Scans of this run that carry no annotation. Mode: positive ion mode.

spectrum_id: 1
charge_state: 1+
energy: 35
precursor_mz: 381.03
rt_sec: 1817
mass: [313.02, 312.13]
intensity: [1.00, 0.43]

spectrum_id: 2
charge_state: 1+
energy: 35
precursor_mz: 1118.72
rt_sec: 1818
mass: [1100.51, 1074.03, 958.14, 956.20, 795.48, 584.20, 338.91]
intensity: [1.00, 0.23, 0.65, 0.69, 0.33, 0.36, 0.30]

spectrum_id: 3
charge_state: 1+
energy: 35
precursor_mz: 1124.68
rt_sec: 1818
mass: [1106.72, 1105.65, 1096.68, 1095.61, 1067.63, 1066.63, 1065.67, 1062.63, 1061.67, 1038.74, 1037.71, 995.66, 994.60, 898.48, 881.64, 864.54, 863.54]
intensity: [0.24, 0.24, 0.04, 0.04, 0.01, 0.88, 1.00, 0.01, 0.02, 0.03, 0.04, 0.06, 0.08, 0.02, 0.01, 0.02, 0.03]

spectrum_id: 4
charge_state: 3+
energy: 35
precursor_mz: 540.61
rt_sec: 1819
mass: [736.73, 579.23, 524.61, 523.00, 519.65, 497.93, 495.36, 482.80, 476.39, 470.19, 467.39, 453.63, 444.48, 438.42, 407.07, 379.08, 369.22, 368.25, 355.41, 351.23, 329.05, 327.23]
intensity: [1.00, 0.13, 0.12, 0.34, 0.29, 0.12, 0.10, 0.12, 0.22, 0.12, 0.15, 0.11, 0.08, 0.11, 0.15, 0.22, 0.12, 0.11, 0.07, 0.12, 0.07, 0.08]

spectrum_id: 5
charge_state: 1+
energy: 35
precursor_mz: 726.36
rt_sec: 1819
mass: [717.03, 707.48, 686.13, 682.75, 677.92, 674.44, 654.26, 632.31, 628.53, 627.35, 614.35, 613.63, 609.37, 528.07, 519.63, 511.30, 505.52, 458.31, 371.56, 347.30, 339.74, 275.25]
intensity: [0.33, 0.43, 0.15, 0.51, 0.14, 0.30, 0.20, 0.21, 0.12, 0.47, 0.11, 0.22, 1.00, 0.25, 0.14, 0.12, 0.19, 0.14, 0.23, 0.12, 0.11, 0.17]

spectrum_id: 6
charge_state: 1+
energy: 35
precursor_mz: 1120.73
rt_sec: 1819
mass: [1093.85, 1010.66, 994.63, 989.95, 969.67, 964.56, 940.38, 922.79, 912.52, 909.49, 879.34, 878.21, 836.39, 811.62, 801.41, 789.87, 784.27, 738.68, 723.59, 659.39, 651.56, 431.32]
intensity: [1.00, 0.43, 0.46, 0.75, 0.15, 0.14, 0.39, 0.13, 0.19, 0.22, 0.33, 0.14, 0.10, 0.18, 0.14, 0.21, 0.23, 0.15, 0.19, 0.12, 0.15, 0.15]

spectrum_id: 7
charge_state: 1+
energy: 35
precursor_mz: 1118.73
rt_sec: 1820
mass: [1100.66, 1032.45, 1030.47, 971.92, 956.34, 813.47, 692.33, 649.24]
intensity: [1.00, 0.94, 0.46, 0.10, 0.17, 0.82, 0.24, 0.53]

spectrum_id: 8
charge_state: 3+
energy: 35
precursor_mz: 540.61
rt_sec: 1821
mass: [936.21, 813.57, 736.43, 532.18, 523.40, 522.79, 512.26, 508.56, 499.27, 496.30, 482.54, 446.55, 432.30, 412.16, 377.95, 349.01, 305.00, 283.10, 275.57, 261.27, 224.17, 210.33]
intensity: [0.18, 0.09, 0.65, 0.06, 0.16, 1.00, 0.34, 0.16, 0.09, 0.36, 0.07, 0.12, 0.28, 0.09, 0.10, 0.07, 0.08, 0.08, 0.29, 0.10, 0.22, 0.11]

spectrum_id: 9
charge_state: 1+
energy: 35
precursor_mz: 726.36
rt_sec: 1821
mass: [708.34, 707.59, 686.26, 682.93, 682.04, 666.57, 663.59, 661.22, 628.83, 627.00, 613.46, 612.50, 609.24, 608.45, 582.62, 561.40, 553.65, 548.97, 538.70, 535.55, 371.64, 292.10]
intensity: [0.21, 0.82, 0.19, 0.12, 0.15, 0.16, 0.21, 0.52, 0.26, 0.36, 0.49, 0.15, 1.00, 0.23, 0.14, 0.16, 0.82, 0.24, 0.14, 0.14, 0.14, 0.12]

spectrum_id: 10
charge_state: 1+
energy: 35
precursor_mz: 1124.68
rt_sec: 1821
mass: [1106.68, 1105.65, 1096.76, 1095.54, 1067.68, 1066.69, 1065.77, 1062.76, 1061.97, 1038.69, 1037.68, 995.61, 994.56, 949.72, 948.76, 899.60, 898.52, 881.67, 864.46, 863.50]
intensity: [0.30, 0.19, 0.04, 0.03, 0.01, 1.00, 0.99, 0.02, 0.01, 0.05, 0.03, 0.08, 0.08, 0.01, 0.01, 0.02, 0.01, 0.01, 0.02, 0.03]

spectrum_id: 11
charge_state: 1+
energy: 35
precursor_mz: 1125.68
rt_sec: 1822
mass: [1107.71, 1106.67, 1097.73, 1096.66, 1068.59, 1067.68, 1066.77, 1065.95, 1063.67, 1062.81, 1039.61, 1038.62, 996.67, 995.62, 950.68, 949.65, 900.58, 899.67, 882.44, 865.57, 864.57, 863.97]
intensity: [0.30, 0.23, 0.04, 0.04, 0.01, 1.00, 0.96, 0.08, 0.02, 0.01, 0.04, 0.03, 0.07, 0.06, 0.01, 0.01, 0.01, 0.02, 0.01, 0.02, 0.02, 0.01]

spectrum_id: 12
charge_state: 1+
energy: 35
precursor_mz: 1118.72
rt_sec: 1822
mass: [1074.22, 989.39, 960.37, 938.50, 831.51, 457.90]
intensity: [1.00, 0.43, 0.32, 0.22, 0.48, 0.20]

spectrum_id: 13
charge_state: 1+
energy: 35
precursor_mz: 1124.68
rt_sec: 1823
mass: [1106.65, 1105.69, 1096.69, 1095.69, 1067.64, 1066.61, 1065.64, 1062.67, 1061.63, 1038.65, 1037.59, 995.70, 994.61, 898.48, 864.61, 863.58]
intensity: [0.24, 0.19, 0.03, 0.03, 0.02, 1.00, 0.82, 0.01, 0.01, 0.05, 0.03, 0.07, 0.08, 0.01, 0.02, 0.02]

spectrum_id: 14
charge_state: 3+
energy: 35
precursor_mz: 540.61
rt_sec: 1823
mass: [522.40, 518.32, 512.21, 504.95, 497.37, 463.77, 462.54, 446.18, 413.07, 409.29, 393.82, 386.24, 380.25, 363.37, 351.50, 332.52, 315.24, 309.79, 181.11]
intensity: [0.50, 0.42, 0.29, 0.28, 1.00, 0.43, 0.46, 0.50, 0.37, 0.12, 0.42, 0.22, 0.70, 0.90, 0.19, 0.33, 0.22, 0.17, 0.55]

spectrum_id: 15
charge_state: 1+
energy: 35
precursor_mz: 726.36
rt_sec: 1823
mass: [708.36, 694.53, 652.96, 651.15, 634.43, 628.60, 627.18, 613.78, 609.46, 608.75, 578.31, 564.13, 554.74, 533.73, 513.25, 510.31, 509.54, 491.32, 486.51, 448.45, 314.17, 273.19]
intensity: [0.42, 0.10, 0.12, 0.12, 0.13, 0.45, 1.00, 0.21, 0.63, 0.57, 0.17, 0.28, 0.34, 0.14, 0.33, 0.22, 0.23, 0.11, 0.16, 0.15, 0.19, 0.12]

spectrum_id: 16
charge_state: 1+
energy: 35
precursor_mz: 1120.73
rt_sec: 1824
mass: [1101.85, 1093.43, 1092.50, 1088.77, 1062.93, 1010.42, 1007.79, 994.63, 990.00, 973.11, 964.40, 947.70, 916.78, 889.77, 878.05, 833.67, 750.54, 738.46, 666.21, 559.45, 516.12, 490.40]
intensity: [0.24, 0.56, 0.63, 0.20, 0.38, 0.35, 1.00, 0.23, 0.60, 0.43, 0.38, 0.27, 0.22, 0.18, 0.94, 0.19, 0.22, 0.35, 0.25, 0.21, 0.30, 0.30]

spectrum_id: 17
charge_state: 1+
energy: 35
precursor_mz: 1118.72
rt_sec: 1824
mass: [956.28, 946.06, 836.43, 827.52, 794.45, 761.52, 666.74, 655.32, 634.70, 354.37]
intensity: [1.00, 0.10, 0.66, 0.16, 0.13, 0.60, 0.84, 0.36, 0.23, 0.16]

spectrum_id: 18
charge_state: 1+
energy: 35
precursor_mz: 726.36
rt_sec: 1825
mass: [708.41, 707.72, 689.18, 680.96, 669.40, 639.08, 627.74, 626.93, 613.55, 609.23, 608.49, 564.32, 563.24, 535.36, 511.33, 503.05, 443.34, 393.54, 388.50, 347.28, 333.02, 307.98]
intensity: [1.00, 0.32, 0.31, 0.34, 0.31, 0.15, 0.27, 0.52, 0.27, 0.72, 0.55, 0.31, 0.13, 0.17, 0.13, 0.15, 0.14, 0.15, 0.22, 0.19, 0.12, 0.26]

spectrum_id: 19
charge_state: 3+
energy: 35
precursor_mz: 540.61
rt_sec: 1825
mass: [872.09, 736.52, 666.38, 561.46, 532.05, 523.24, 522.15, 512.35, 496.01, 460.28, 427.39, 345.05, 327.23, 286.39, 277.32, 261.59, 222.27, 195.03]
intensity: [0.07, 0.27, 0.23, 0.22, 0.18, 1.00, 0.15, 0.04, 0.15, 0.05, 0.08, 0.09, 0.04, 0.05, 0.07, 0.06, 0.07, 0.05]

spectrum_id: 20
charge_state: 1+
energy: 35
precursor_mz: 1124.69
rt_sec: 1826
mass: [1106.63, 1105.67, 1096.75, 1095.58, 1067.66, 1066.61, 1065.65, 1062.79, 1038.72, 1037.68, 995.56, 994.53, 949.60, 948.59, 899.68, 898.50, 864.46, 863.51]
intensity: [0.24, 0.15, 0.05, 0.03, 0.01, 1.00, 0.72, 0.01, 0.03, 0.03, 0.07, 0.06, 0.01, 0.01, 0.02, 0.02, 0.02, 0.02]

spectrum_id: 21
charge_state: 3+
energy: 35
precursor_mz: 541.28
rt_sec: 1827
mass: [1222.69, 1165.17, 809.44, 737.52, 736.79, 728.65, 680.36, 625.76, 525.77, 523.89, 517.19, 511.45, 491.74, 482.57, 478.26, 477.49, 456.15, 429.44, 428.78, 423.41, 410.77, 401.21]
intensity: [0.04, 0.05, 0.06, 0.09, 1.00, 0.08, 0.03, 0.04, 0.10, 0.20, 0.03, 0.04, 0.32, 0.06, 0.08, 0.05, 0.07, 0.03, 0.08, 0.03, 0.03, 0.05]

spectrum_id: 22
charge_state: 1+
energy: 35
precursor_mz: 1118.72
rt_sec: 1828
mass: [1100.81, 1080.36, 1064.66, 989.23, 956.47, 846.51, 762.70, 650.24, 487.07]
intensity: [0.36, 0.32, 0.92, 0.71, 0.87, 1.00, 0.84, 0.37, 0.33]

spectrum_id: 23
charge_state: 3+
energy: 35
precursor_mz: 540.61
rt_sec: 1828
mass: [996.17, 736.32, 528.54, 522.49, 505.26, 490.24, 462.24, 457.39, 448.57, 441.26, 398.75, 397.18, 378.24, 351.29, 350.06, 343.29, 327.33, 300.00, 291.14, 231.51, 163.28]
intensity: [0.36, 0.83, 0.59, 0.74, 0.12, 1.00, 0.15, 0.33, 0.44, 0.42, 0.23, 0.28, 0.27, 0.27, 0.59, 0.86, 0.11, 0.30, 0.40, 0.14, 0.16]

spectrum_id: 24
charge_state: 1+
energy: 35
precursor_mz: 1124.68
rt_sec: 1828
mass: [1106.66, 1105.67, 1096.61, 1095.63, 1067.62, 1066.64, 1065.68, 1062.74, 1061.69, 1038.72, 1037.63, 995.60, 994.61, 949.70, 948.70, 899.53, 898.57, 864.63, 863.51]
intensity: [0.25, 0.22, 0.04, 0.03, 0.01, 1.00, 0.97, 0.01, 0.01, 0.04, 0.03, 0.07, 0.08, 0.01, 0.01, 0.01, 0.02, 0.03, 0.03]

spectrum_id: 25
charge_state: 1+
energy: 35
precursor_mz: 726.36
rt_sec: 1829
mass: [708.45, 707.49, 706.55, 697.99, 672.16, 664.21, 651.70, 635.94, 628.47, 627.47, 613.61, 610.29, 609.40, 608.40, 595.35, 583.22, 557.23, 500.25, 408.22, 369.60, 361.18, 277.32]
intensity: [0.20, 0.78, 0.28, 0.24, 0.31, 0.26, 0.19, 0.34, 0.58, 0.27, 0.41, 0.25, 1.00, 0.46, 0.21, 0.20, 0.26, 0.15, 0.16, 0.18, 0.25, 0.21]

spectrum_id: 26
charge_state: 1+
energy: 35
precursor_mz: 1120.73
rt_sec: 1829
mass: [1093.88, 1077.57, 1074.81, 1062.59, 1007.60, 994.61, 990.14, 969.94, 964.70, 948.81, 891.82, 879.58, 878.11, 863.81, 810.92, 797.48, 795.48, 767.21, 765.42, 730.64, 604.36, 556.01]
intensity: [0.38, 0.14, 0.27, 0.14, 1.00, 0.30, 0.60, 0.22, 0.23, 0.13, 0.22, 0.17, 0.26, 0.24, 0.12, 0.15, 0.23, 0.15, 0.12, 0.13, 0.12, 0.17]

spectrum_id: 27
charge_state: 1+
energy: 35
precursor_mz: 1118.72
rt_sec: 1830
mass: [1101.40, 1058.90, 922.66, 903.61, 790.31, 779.76]
intensity: [0.53, 1.00, 0.59, 0.34, 0.57, 0.89]

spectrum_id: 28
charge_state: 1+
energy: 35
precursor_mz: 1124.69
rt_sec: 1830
mass: [1106.62, 1105.65, 1096.65, 1095.60, 1067.60, 1066.62, 1065.63, 1062.74, 1038.73, 1037.65, 995.69, 994.62, 949.70, 948.68, 899.70, 898.63, 864.68, 863.56]
intensity: [0.22, 0.15, 0.03, 0.02, 0.01, 1.00, 0.59, 0.01, 0.04, 0.02, 0.06, 0.05, 0.01, 0.01, 0.01, 0.02, 0.01, 0.02]

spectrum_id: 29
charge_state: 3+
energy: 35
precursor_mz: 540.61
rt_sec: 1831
mass: [936.71, 811.50, 671.88, 530.42, 522.36, 509.54, 504.88, 496.22, 484.66, 481.55, 476.51, 441.15, 411.91, 381.32, 379.33, 378.40, 377.73, 336.08, 309.96, 294.21, 238.41, 201.06]
intensity: [0.14, 0.22, 0.41, 0.32, 1.00, 0.11, 0.17, 0.20, 0.15, 0.08, 0.13, 0.19, 0.06, 0.07, 0.31, 0.24, 0.08, 0.15, 0.09, 0.11, 0.24, 0.06]

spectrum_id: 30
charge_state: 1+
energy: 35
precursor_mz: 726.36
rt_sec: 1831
mass: [707.22, 696.56, 685.06, 682.52, 663.52, 627.28, 614.54, 613.49, 610.23, 609.23, 608.35, 585.17, 563.39, 550.43, 547.06, 499.10, 471.11, 464.43, 385.27, 375.74, 323.95, 315.38]
intensity: [0.08, 0.09, 0.14, 0.16, 0.12, 1.00, 0.28, 0.46, 0.08, 0.49, 0.13, 0.13, 0.08, 0.17, 0.08, 0.27, 0.24, 0.39, 0.14, 0.19, 0.08, 0.17]

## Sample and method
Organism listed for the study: Brassica oleracea var. capitata
Acquired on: LTQ-FT (Thermo Fisher Scientific)
Sample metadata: tissue: leaf; cultivar: YR Seisyun; organism: Brassica oleracea var. capitata
Project: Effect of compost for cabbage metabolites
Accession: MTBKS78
